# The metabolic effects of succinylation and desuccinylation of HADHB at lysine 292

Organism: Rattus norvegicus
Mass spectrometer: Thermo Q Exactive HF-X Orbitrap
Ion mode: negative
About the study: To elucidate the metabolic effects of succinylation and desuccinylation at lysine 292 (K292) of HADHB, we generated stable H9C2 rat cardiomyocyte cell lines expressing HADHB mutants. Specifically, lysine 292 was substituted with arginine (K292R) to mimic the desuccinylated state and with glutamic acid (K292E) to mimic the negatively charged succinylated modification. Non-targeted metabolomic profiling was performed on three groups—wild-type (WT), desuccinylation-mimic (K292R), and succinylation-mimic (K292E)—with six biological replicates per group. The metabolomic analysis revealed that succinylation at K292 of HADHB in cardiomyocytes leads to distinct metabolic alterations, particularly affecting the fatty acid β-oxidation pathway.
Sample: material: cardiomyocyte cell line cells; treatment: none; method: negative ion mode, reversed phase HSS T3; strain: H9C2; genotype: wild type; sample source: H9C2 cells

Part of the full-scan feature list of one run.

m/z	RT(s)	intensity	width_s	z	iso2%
325.1842	525	6.8e6	4	1	-
128.0342	526	1.8e7	18	1	-
761.5783	526	1.7e7	7	1	26
281.2485	526	1.3e7	13	1	-
790.5580	526	7.7e6	5	1	-
844.6062	526	6.2e6	7	1	47
818.5945	527	1.4e7	6	1	16
112.0506	528	9.9e6	31	1	-
78.9580	528	1.1e7	5	-	-
89.0234	529	2.1e7	4	-	-
88.0393	531	1.1e7	8	-	-
114.0550	531	9.9e6	33	-	-
201.9560	533	1.1e7	9	1	-
116.9276	534	1.5e8	25	-	-
117.9275	534	1.9e7	24	1	-
114.9331	534	7.7e6	27	-	-
87.0077	536	8.5e6	15	-	-
547.9577	537	6.7e6	29	-	-
181.0085	537	6.4e6	32	1	-
88.0393	541	9.0e6	5	-	-
78.9580	542	1.8e7	14	-	-
89.0234	543	3.2e7	14	-	-
87.0078	543	1.0e7	11	-	-
89.0234	549	3.3e7	7	-	-
78.9580	549	1.9e7	46	-	-
88.0398	550	6.9e6	7	-	-
83.0238	557	6.4e6	4	-	-
88.0393	560	6.9e6	10	-	-
83.0240	563	9.0e6	4	1	-
83.0241	568	8.6e6	8	-	-
87.0078	569	1.1e7	21	-	-
89.0234	572	4.2e7	29	-	-
89.0234	588	4.6e7	14	-	-
